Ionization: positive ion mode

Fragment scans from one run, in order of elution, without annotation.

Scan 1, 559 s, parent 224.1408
91.055:45 92.060:15 93.070:40 103.059:9 119.049:8 119.064:5 120.052:5 121.064:13 121.067:23 121.070:16 159.086:6 165.056:100 166.061:10 207.070:6

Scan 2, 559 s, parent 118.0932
91.056:49 96.009:100 102.057:57 110.019:68 114.050:89

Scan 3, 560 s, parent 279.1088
118.939:12 148.994:13 149.023:100 153.958:14 171.035:18 176.984:74 177.010:12 177.984:12 183.036:18 194.992:17 201.044:12 219.057:26 232.170:24 242.074:15

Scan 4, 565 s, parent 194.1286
103.051:16 105.072:33 105.096:7 107.049:38 109.958:9 122.034:7 132.082:10 133.063:13 134.069:14 135.045:100 149.974:9 170.972:8 172.033:10 192.141:23

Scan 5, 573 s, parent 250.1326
84.959:27 107.004:30 131.976:27 133.968:100 153.019:50 154.961:40 175.017:27 175.127:29 190.086:46 193.003:37 193.084:67 207.077:27 212.955:27 224.933:43

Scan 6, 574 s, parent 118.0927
92.048:82 98.983:56 105.118:21 107.018:97 113.962:100 115.056:74

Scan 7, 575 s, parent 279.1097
121.025:31 128.065:14 136.953:15 148.991:24 149.023:100 153.952:15 154.963:17 162.971:24 173.049:14 176.985:72 178.995:17 196.002:16 201.047:49 219.058:61

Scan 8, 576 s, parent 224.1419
77.033:9 91.055:30 91.066:13 93.070:47 103.054:11 119.052:21 121.062:58 121.073:15 145.061:9 165.056:100 165.087:13 166.055:22 184.946:8 224.145:19

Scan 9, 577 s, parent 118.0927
105.039:100 106.956:48

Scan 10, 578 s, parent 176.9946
87.006:11 91.055:21 106.991:9 107.086:23 120.080:28 130.005:17 137.002:15 137.041:100 139.020:25 149.985:18 150.960:17 156.014:23 169.949:30 170.980:27

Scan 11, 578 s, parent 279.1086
118.082:15 136.954:21 143.030:17 149.022:100 149.054:16 152.059:17 158.970:13 171.036:18 176.984:63 179.002:25 179.013:20 190.048:18 203.003:21 219.057:40

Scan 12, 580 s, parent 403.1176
92.052:33 126.055:37 184.073:69 264.081:23 280.063:23 290.209:30 296.076:67 313.094:35 316.927:24 319.951:25 348.096:24 364.926:24 385.082:100 387.094:37
